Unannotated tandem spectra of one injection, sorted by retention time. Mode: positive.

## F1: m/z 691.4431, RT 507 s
205.085: 48
251.091: 43
280.149: 25
290.142: 24
517.324: 24
628.458: 35
631.417: 32
687.447: 44
688.451: 100
689.478: 39

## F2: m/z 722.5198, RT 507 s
383.136: 2
439.203: 7
495.263: 13
496.269: 3
551.326: 7
552.329: 2
607.388: 6
608.394: 3
685.436: 100
686.440: 35

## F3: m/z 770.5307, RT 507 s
108.080: 100
109.077: 35
226.951: 23
274.185: 18
421.272: 19
439.202: 22
551.337: 24
663.454: 21
685.432: 33
767.513: 17

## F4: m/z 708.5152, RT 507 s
439.208: 43
495.263: 100
496.265: 56
551.325: 31
552.331: 44
607.383: 43
663.478: 28
664.462: 30
705.481: 25
706.494: 33

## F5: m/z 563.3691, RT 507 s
119.085: 22
162.092: 29
190.126: 19
218.152: 17
220.141: 20
288.229: 21
304.224: 27
560.384: 18
561.387: 17
563.375: 100

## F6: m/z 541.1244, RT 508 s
157.106: 66
158.098: 81
210.030: 66
222.086: 63
225.041: 100
301.057: 81
316.176: 63
539.334: 72
539.380: 69
539.510: 72

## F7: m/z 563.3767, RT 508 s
105.099: 15
159.115: 17
176.104: 15
190.123: 15
201.169: 18
253.872: 17
256.055: 14
304.227: 19
561.391: 35
563.381: 100

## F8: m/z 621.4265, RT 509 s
123.119: 15
222.979: 16
248.249: 15
324.842: 15
340.350: 25
475.302: 15
554.991: 16
618.442: 17
619.423: 45
621.420: 100

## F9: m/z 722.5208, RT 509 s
439.206: 6
495.259: 13
551.339: 5
552.336: 5
607.402: 5
664.450: 4
685.435: 100
686.440: 16
687.118: 4
720.979: 5

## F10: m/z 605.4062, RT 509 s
133.064: 46
151.077: 36
161.058: 89
179.070: 63
189.053: 85
207.064: 90
225.074: 100
321.130: 33
545.381: 34
605.401: 100

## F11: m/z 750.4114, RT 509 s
637.293: 4
693.347: 18
694.347: 8
695.343: 10
696.344: 5
709.380: 100
710.382: 39
711.378: 42
712.381: 17
713.391: 6

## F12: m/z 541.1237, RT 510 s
159.087: 13
252.152: 19
266.995: 14
301.065: 20
343.402: 13
379.836: 13
494.737: 14
537.499: 15
538.398: 23
541.120: 100

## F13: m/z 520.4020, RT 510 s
58.008: 30
121.095: 30
149.046: 33
192.068: 32
208.143: 29
219.095: 29
250.143: 100
251.066: 30
296.154: 50
517.460: 37

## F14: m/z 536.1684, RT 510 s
147.066: 51
227.039: 51
265.023: 100
281.050: 64
282.057: 51
299.058: 48
301.059: 56
326.963: 67
416.037: 41
533.308: 40

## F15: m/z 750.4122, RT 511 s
653.315: 4
693.344: 25
694.341: 9
695.353: 12
696.354: 3
709.377: 100
710.382: 45
711.376: 48
712.371: 21
713.379: 6

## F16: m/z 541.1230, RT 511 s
135.102: 23
184.887: 29
226.799: 28
395.906: 25
441.214: 25
483.402: 23
497.274: 66
528.373: 23
539.337: 32
541.118: 100

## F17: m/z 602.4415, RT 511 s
133.068: 38
161.055: 58
179.069: 47
207.063: 59
225.072: 100
433.258: 30
490.309: 52
545.386: 34
600.429: 54
602.433: 60

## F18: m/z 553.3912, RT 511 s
146.101: 14
163.030: 14
206.148: 14
239.154: 14
511.198: 14
551.347: 28
551.428: 14
551.637: 28
551.814: 14
553.386: 100

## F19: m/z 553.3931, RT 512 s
107.971: 9
174.123: 7
199.149: 7
225.036: 7
284.849: 8
491.231: 7
550.621: 10
551.363: 9
551.616: 10
553.388: 100

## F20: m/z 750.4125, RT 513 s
487.187: 5
655.326: 5
693.350: 22
694.344: 9
695.335: 7
709.376: 100
710.381: 48
710.449: 7
711.381: 56
712.380: 24

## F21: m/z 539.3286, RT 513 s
284.993: 5
309.130: 5
325.993: 5
360.048: 5
441.215: 34
442.217: 12
497.277: 100
498.278: 36
499.287: 9
537.338: 6

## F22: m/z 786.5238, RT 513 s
122.096: 100
124.083: 68
267.190: 59
268.186: 60
272.168: 58
300.161: 98
439.209: 58
542.345: 54
615.345: 63
726.486: 82

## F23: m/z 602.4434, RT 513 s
207.067: 53
227.090: 21
240.948: 25
298.210: 21
335.334: 20
490.304: 24
545.372: 30
563.371: 20
600.510: 27
602.434: 100

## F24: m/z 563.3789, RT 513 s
226.949: 17
273.344: 18
299.304: 17
307.106: 17
310.106: 15
363.165: 18
403.486: 19
413.292: 16
561.392: 29
563.373: 100

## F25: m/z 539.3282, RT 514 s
385.154: 8
386.144: 5
441.212: 28
442.216: 8
443.214: 5
470.483: 4
497.275: 100
498.277: 22
499.289: 7
537.343: 5

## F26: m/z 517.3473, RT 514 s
116.070: 20
127.929: 21
251.045: 92
307.104: 100
308.114: 17
363.170: 71
364.174: 24
514.406: 24
514.664: 18
515.423: 34

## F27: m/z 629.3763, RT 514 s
129.988: 28
133.060: 16
157.053: 19
158.969: 23
233.174: 16
264.137: 17
580.704: 18
603.417: 23
627.404: 22
629.368: 100

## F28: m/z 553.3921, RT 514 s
144.089: 25
229.023: 25
307.874: 23
348.287: 21
451.294: 22
470.354: 29
550.617: 22
551.370: 53
551.628: 46
553.387: 100

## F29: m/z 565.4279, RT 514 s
108.021: 19
144.852: 18
158.970: 19
226.948: 25
231.136: 16
240.955: 16
262.206: 16
309.892: 16
563.376: 100
565.425: 38

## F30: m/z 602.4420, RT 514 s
125.115: 29
179.069: 28
225.077: 35
297.812: 23
489.291: 29
490.307: 38
545.369: 27
560.399: 40
600.393: 26
602.441: 100

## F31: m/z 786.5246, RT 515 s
108.068: 31
120.929: 34
122.097: 100
123.094: 49
300.159: 95
302.187: 32
379.242: 31
783.535: 29
784.194: 47
786.518: 84

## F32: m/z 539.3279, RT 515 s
110.110: 33
177.162: 36
298.221: 36
301.969: 33
369.212: 36
497.271: 100
498.286: 73
537.312: 46
537.344: 41
537.402: 79

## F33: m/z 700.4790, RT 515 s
246.152: 31
252.870: 18
274.140: 40
320.148: 22
416.204: 21
528.331: 16
529.328: 30
640.456: 29
645.355: 15
700.470: 100

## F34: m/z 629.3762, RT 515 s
214.128: 16
439.324: 22
497.285: 20
506.125: 16
549.363: 17
577.371: 25
578.356: 16
587.414: 18
626.667: 21
629.377: 100

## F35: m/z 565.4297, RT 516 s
158.964: 15
168.137: 13
226.947: 13
282.269: 14
440.242: 13
513.293: 14
559.213: 13
563.376: 100
563.575: 15
565.425: 42

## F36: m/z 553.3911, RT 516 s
94.070: 21
135.112: 23
171.155: 23
500.379: 21
550.626: 31
550.668: 28
550.702: 36
551.366: 46
551.615: 32
553.389: 100

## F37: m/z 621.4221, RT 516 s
184.893: 13
216.919: 17
340.240: 13
495.272: 30
498.235: 18
519.299: 14
525.942: 14
578.330: 13
619.435: 21
621.417: 100

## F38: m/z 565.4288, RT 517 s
112.960: 9
132.994: 10
137.129: 8
158.965: 11
162.086: 10
226.941: 15
369.189: 10
431.855: 10
561.794: 10
563.376: 100

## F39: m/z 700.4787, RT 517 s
105.978: 14
158.964: 24
274.145: 14
320.141: 16
528.334: 39
640.454: 35
645.348: 16
646.371: 18
657.386: 15
700.476: 100

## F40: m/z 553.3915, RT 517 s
107.977: 10
337.079: 12
386.200: 13
399.387: 11
455.311: 11
550.619: 23
551.365: 30
551.453: 12
551.625: 29
553.393: 100

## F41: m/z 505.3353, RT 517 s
184.888: 28
246.104: 29
249.158: 23
266.140: 28
344.235: 22
487.278: 23
502.335: 26
503.324: 41
503.393: 26
505.333: 100

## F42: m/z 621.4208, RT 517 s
137.085: 19
137.115: 17
158.956: 17
242.953: 22
411.155: 28
499.404: 17
564.851: 16
573.360: 28
619.474: 19
621.415: 100

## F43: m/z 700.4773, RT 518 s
201.132: 25
213.092: 24
226.948: 45
302.139: 32
320.136: 26
438.294: 27
476.231: 38
640.458: 24
698.434: 27
700.477: 100

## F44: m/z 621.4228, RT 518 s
124.088: 14
158.967: 14
165.093: 13
311.285: 19
493.953: 14
495.524: 14
618.324: 14
619.179: 16
619.400: 17
621.422: 100

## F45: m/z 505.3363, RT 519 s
187.116: 24
299.157: 22
334.988: 35
350.259: 22
369.196: 21
389.960: 24
390.271: 20
437.307: 20
503.408: 39
505.332: 100

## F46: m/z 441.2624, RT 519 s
136.099: 19
153.048: 27
168.072: 57
169.079: 37
200.042: 79
201.050: 100
202.042: 14
203.044: 16
273.070: 17
441.258: 31

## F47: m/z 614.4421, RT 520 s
158.966: 18
271.944: 18
349.164: 17
372.175: 21
502.307: 37
503.325: 35
530.369: 14
612.422: 25
612.924: 25
614.438: 100

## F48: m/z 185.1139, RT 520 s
143.054: 35
143.080: 40
153.052: 44
155.058: 100
156.061: 33
157.092: 38
158.097: 38
168.081: 43
169.075: 36
170.084: 50

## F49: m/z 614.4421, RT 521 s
105.909: 14
107.067: 13
191.145: 12
379.219: 12
390.185: 47
502.319: 60
503.316: 32
523.425: 13
612.664: 15
614.438: 100

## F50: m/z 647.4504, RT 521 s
240.954: 14
242.955: 13
406.198: 12
409.144: 13
423.221: 12
437.185: 21
535.319: 24
603.425: 17
605.362: 17
647.450: 100

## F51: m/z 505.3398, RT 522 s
147.115: 10
149.141: 11
195.960: 10
234.846: 11
267.154: 10
329.203: 12
410.118: 10
496.318: 11
503.415: 15
505.334: 100

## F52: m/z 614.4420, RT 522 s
149.048: 16
209.116: 16
227.198: 17
390.195: 22
401.989: 17
492.361: 18
502.306: 42
503.324: 32
535.673: 16
614.439: 100

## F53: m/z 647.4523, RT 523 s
155.905: 41
222.949: 50
226.948: 68
242.952: 59
327.206: 49
439.178: 43
535.318: 70
605.355: 83
606.364: 47
647.443: 100

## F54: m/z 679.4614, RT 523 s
162.119: 15
174.023: 15
226.955: 14
355.065: 15
512.256: 18
564.010: 15
608.392: 20
675.895: 17
677.457: 17
679.458: 100

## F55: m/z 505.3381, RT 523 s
158.960: 86
221.937: 86
252.876: 90
270.142: 78
275.696: 80
275.818: 82
293.098: 78
306.332: 100
354.102: 94
503.318: 78

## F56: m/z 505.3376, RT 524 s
171.151: 13
202.160: 16
226.954: 13
244.119: 13
254.877: 16
331.210: 14
361.314: 14
503.304: 22
503.427: 17
505.338: 100

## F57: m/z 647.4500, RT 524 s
129.983: 37
144.058: 30
240.957: 41
423.174: 39
535.319: 32
607.357: 47
645.346: 40
645.476: 30
645.504: 52
647.440: 100

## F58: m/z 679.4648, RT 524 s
301.204: 71
306.231: 84
338.347: 84
383.135: 94
439.202: 76
440.258: 79
482.412: 81
495.258: 100
677.361: 83
677.456: 87

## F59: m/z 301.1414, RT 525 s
91.053: 44
96.037: 41
183.102: 42
184.115: 53
185.118: 100
197.101: 46
202.156: 41
211.112: 65
212.236: 88
258.224: 47

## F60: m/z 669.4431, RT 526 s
91.053: 21
202.180: 19
265.950: 21
340.680: 22
343.131: 19
491.883: 21
550.336: 27
648.443: 19
667.800: 22
669.441: 100

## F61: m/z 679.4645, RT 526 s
123.094: 12
197.974: 13
312.293: 15
343.193: 12
399.151: 12
496.266: 21
568.327: 14
608.396: 12
677.454: 32
679.463: 100

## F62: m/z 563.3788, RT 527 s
158.959: 12
223.121: 10
226.945: 17
294.206: 12
310.331: 10
328.258: 12
334.184: 10
561.363: 22
561.398: 23
563.374: 100

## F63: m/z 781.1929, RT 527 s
122.099: 25
226.949: 36
227.955: 17
281.051: 34
284.057: 19
299.064: 20
355.066: 37
360.021: 18
760.826: 22
781.189: 100

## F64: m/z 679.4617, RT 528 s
132.991: 24
226.955: 23
237.992: 28
414.268: 25
496.273: 30
503.340: 25
607.390: 31
677.437: 35
677.467: 33
679.456: 100

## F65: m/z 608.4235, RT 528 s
149.043: 16
221.083: 15
239.094: 18
266.997: 27
285.007: 18
299.060: 24
355.067: 44
356.071: 19
415.031: 17
608.418: 100

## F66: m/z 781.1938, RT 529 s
158.962: 25
223.065: 23
299.052: 19
356.070: 25
357.052: 30
358.068: 18
493.329: 17
779.294: 17
779.519: 17
781.184: 100

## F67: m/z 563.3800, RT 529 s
82.090: 16
129.988: 16
158.964: 25
208.854: 14
355.148: 16
487.832: 16
510.357: 14
559.382: 17
561.391: 49
563.374: 100

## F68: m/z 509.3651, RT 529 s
135.001: 68
201.022: 66
306.197: 62
311.180: 59
311.949: 59
314.818: 66
417.182: 75
506.338: 83
507.259: 68
507.332: 100

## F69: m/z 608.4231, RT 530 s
221.085: 7
239.096: 14
266.998: 9
281.048: 6
285.011: 8
317.055: 6
335.068: 6
355.069: 14
415.033: 6
608.418: 100

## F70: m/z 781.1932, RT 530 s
153.099: 16
158.958: 25
163.811: 16
200.151: 16
216.881: 16
289.027: 16
349.853: 17
439.195: 15
778.785: 19
781.186: 100

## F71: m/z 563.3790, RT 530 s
115.838: 16
225.049: 16
373.304: 14
457.297: 13
487.313: 13
528.767: 15
542.489: 13
560.505: 15
561.392: 30
563.378: 100

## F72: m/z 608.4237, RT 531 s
149.044: 15
221.082: 15
239.093: 12
266.997: 19
281.050: 14
285.007: 21
299.061: 16
335.059: 11
355.066: 12
608.418: 100

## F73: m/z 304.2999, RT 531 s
91.055: 53
96.950: 19
111.043: 21
153.104: 49
169.078: 100
169.140: 21
212.236: 64
213.231: 26
214.125: 23
302.236: 20

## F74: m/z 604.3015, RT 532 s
299.019: 64
315.054: 100
317.050: 32
319.032: 22
333.066: 75
334.076: 28
335.062: 35
563.272: 84
564.274: 39
565.267: 43

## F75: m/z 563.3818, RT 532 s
158.966: 35
318.238: 12
362.925: 12
388.245: 16
397.203: 15
560.376: 16
560.857: 13
561.356: 14
561.394: 24
563.375: 100

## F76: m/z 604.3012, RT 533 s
129.988: 33
253.079: 30
299.023: 54
315.053: 49
317.050: 42
333.064: 40
335.059: 40
563.272: 89
564.271: 39
565.269: 100

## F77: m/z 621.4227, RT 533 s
301.023: 25
315.057: 83
316.065: 33
317.051: 73
333.066: 100
334.068: 54
335.066: 83
340.354: 28
521.216: 47
523.226: 71

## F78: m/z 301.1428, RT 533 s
57.048: 27
147.101: 28
171.099: 28
186.124: 27
212.237: 100
212.259: 39
232.202: 27
268.167: 26
284.211: 26
299.212: 27

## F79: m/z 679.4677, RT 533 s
94.064: 17
150.124: 16
216.924: 16
347.292: 18
383.139: 24
454.955: 26
495.259: 31
677.433: 16
677.469: 23
679.458: 100

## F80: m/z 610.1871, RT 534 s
147.066: 32
149.045: 49
221.084: 47
239.092: 58
267.002: 46
285.012: 86
299.064: 59
355.068: 65
357.071: 43
608.419: 100

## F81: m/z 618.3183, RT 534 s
191.141: 22
271.076: 22
299.026: 23
315.054: 100
316.069: 19
317.049: 26
333.064: 66
335.060: 63
521.222: 71
522.226: 32

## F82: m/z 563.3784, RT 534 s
133.129: 15
158.960: 34
182.078: 14
215.088: 13
226.950: 14
252.883: 14
532.339: 16
561.346: 23
561.390: 30
563.375: 100

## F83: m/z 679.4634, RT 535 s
158.967: 15
173.106: 16
176.969: 17
186.124: 17
242.927: 19
495.269: 19
496.252: 17
512.865: 19
596.714: 16
679.460: 100

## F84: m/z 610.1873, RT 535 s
147.064: 30
149.045: 32
266.999: 49
281.050: 89
285.010: 43
355.070: 100
356.065: 51
400.986: 27
401.986: 33
608.420: 42

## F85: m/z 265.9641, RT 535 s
123.117: 28
129.983: 33
159.092: 44
184.100: 30
196.115: 35
208.107: 27
212.132: 33
213.063: 33
237.135: 100
264.163: 29

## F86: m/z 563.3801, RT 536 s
52.992: 10
84.111: 11
226.952: 22
252.871: 10
389.465: 9
487.300: 10
560.371: 13
561.309: 13
561.387: 14
563.372: 100

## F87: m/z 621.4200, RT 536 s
129.988: 26
315.058: 21
317.052: 31
331.196: 19
335.070: 22
335.112: 17
521.222: 21
589.887: 18
618.422: 15
621.417: 100

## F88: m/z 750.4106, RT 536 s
226.951: 15
253.088: 19
637.132: 15
684.436: 17
693.343: 37
695.337: 27
709.377: 100
710.383: 77
711.375: 67
712.391: 31

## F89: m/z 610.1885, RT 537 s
149.043: 41
167.050: 28
221.082: 48
223.080: 27
239.085: 39
266.994: 54
268.988: 25
281.047: 26
285.007: 72
355.068: 100

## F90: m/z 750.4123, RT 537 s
226.950: 13
521.217: 9
693.340: 17
694.352: 16
695.359: 14
709.381: 100
710.373: 48
711.381: 47
712.382: 16
713.385: 10

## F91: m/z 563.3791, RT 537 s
111.114: 11
158.964: 12
165.067: 10
184.895: 10
187.083: 13
226.950: 14
496.277: 11
561.341: 10
561.441: 15
563.376: 100

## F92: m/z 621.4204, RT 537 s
127.034: 16
222.946: 15
226.942: 25
243.113: 26
265.951: 17
376.274: 16
522.216: 16
594.706: 23
619.409: 22
621.416: 100

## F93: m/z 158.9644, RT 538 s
107.057: 62
115.053: 87
117.056: 81
129.066: 81
130.063: 73
131.073: 90
142.066: 83
143.069: 69
145.079: 100
146.087: 77

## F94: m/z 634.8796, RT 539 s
158.961: 65
159.133: 40
173.137: 27
226.950: 100
265.968: 31
368.857: 27
418.249: 26
419.279: 31
611.404: 28
632.445: 30

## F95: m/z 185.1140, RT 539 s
98.995: 47
118.965: 41
127.006: 43
142.063: 40
155.059: 49
156.064: 100
157.074: 48
169.075: 94
170.085: 43
171.099: 48

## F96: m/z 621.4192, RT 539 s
265.955: 32
285.118: 16
311.284: 22
317.055: 22
328.136: 17
407.045: 17
410.147: 14
579.463: 17
619.391: 18
621.415: 100

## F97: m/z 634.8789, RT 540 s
158.962: 39
183.051: 16
226.952: 100
300.963: 13
301.205: 15
307.096: 13
438.286: 16
510.384: 13
521.322: 20
631.433: 17

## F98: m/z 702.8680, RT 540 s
128.951: 17
158.963: 46
226.951: 100
236.187: 18
258.983: 15
296.108: 19
369.281: 15
451.273: 17
661.438: 17
700.979: 16

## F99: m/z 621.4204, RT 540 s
145.960: 15
166.094: 14
216.915: 23
265.954: 14
311.302: 25
447.914: 16
491.302: 14
619.332: 14
619.404: 40
621.412: 100

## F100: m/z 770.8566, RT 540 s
108.081: 24
133.087: 20
158.964: 40
226.951: 100
291.879: 17
322.874: 18
362.923: 31
533.004: 18
699.494: 20
751.843: 17

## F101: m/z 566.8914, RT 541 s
158.960: 92
185.890: 30
226.950: 100
227.201: 28
291.760: 31
363.209: 32
469.849: 29
563.374: 28
564.375: 62
565.374: 33

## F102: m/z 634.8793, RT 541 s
158.963: 56
184.894: 20
209.113: 20
226.951: 100
230.117: 19
240.140: 21
412.189: 21
549.871: 20
575.368: 23
593.476: 20

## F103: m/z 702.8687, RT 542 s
133.083: 17
158.965: 40
226.949: 100
227.956: 22
252.870: 19
362.924: 25
387.194: 18
482.273: 17
700.015: 20
700.969: 20

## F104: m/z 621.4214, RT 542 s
135.118: 19
156.958: 17
265.961: 16
311.299: 20
399.041: 16
569.349: 24
579.443: 21
619.412: 36
619.457: 22
621.415: 100

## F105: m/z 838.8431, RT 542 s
90.974: 18
117.090: 19
158.965: 29
226.950: 100
299.102: 20
362.927: 21
405.480: 17
411.999: 18
430.908: 48
808.060: 17

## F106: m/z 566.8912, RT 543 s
158.961: 45
175.088: 28
217.191: 27
221.107: 28
226.948: 100
283.266: 43
317.266: 29
563.381: 54
564.385: 75
564.847: 28

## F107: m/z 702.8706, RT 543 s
122.097: 15
158.966: 43
197.972: 17
206.074: 16
226.951: 100
355.058: 17
362.927: 24
646.370: 15
661.435: 22
699.484: 31

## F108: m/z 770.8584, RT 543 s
108.078: 24
148.966: 16
158.963: 75
226.950: 100
321.877: 16
341.258: 16
362.964: 17
757.738: 19
768.030: 17
768.278: 21

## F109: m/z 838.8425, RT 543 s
158.963: 23
226.950: 100
227.953: 21
265.954: 28
294.940: 19
362.928: 47
363.906: 15
430.915: 26
430.954: 15
835.573: 19

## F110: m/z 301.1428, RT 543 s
116.050: 34
169.096: 32
170.102: 37
183.089: 32
184.111: 48
185.113: 40
195.103: 35
212.237: 100
243.200: 35
254.188: 37

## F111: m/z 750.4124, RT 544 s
387.213: 8
653.321: 12
693.350: 33
694.353: 15
695.347: 19
709.381: 100
710.383: 53
711.381: 65
712.384: 23
713.380: 9

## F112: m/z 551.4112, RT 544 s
106.069: 45
181.105: 49
271.143: 59
280.103: 55
345.737: 52
369.218: 62
390.213: 48
509.405: 49
548.860: 100
549.406: 70

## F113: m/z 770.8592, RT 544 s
119.098: 33
158.964: 43
159.021: 36
226.953: 100
227.959: 28
228.960: 28
294.935: 59
333.185: 25
362.928: 37
611.394: 26

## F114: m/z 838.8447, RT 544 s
158.960: 50
175.127: 24
226.952: 100
228.199: 26
252.874: 24
265.965: 23
362.933: 28
369.312: 26
437.287: 31
752.527: 25

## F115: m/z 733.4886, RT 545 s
158.964: 29
226.959: 43
235.092: 30
279.082: 64
449.224: 30
465.777: 33
561.323: 30
561.376: 29
730.456: 27
733.494: 100

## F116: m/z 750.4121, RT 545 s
226.958: 6
387.211: 7
653.326: 6
693.351: 27
694.353: 10
695.340: 15
709.380: 100
710.382: 55
711.379: 55
712.379: 13

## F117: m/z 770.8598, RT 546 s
194.986: 34
219.173: 34
226.948: 100
259.125: 46
362.926: 62
441.061: 35
473.913: 36
545.340: 32
589.394: 32
764.129: 36

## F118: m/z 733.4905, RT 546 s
143.116: 29
189.092: 29
226.949: 100
251.083: 29
279.090: 32
551.030: 28
617.400: 38
674.455: 33
730.514: 28
733.484: 84

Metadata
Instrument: maXis
Dose: 10 µM
Extract: methanol
Run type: standard
Title: NIH Pharmacologically Active Library
Accession: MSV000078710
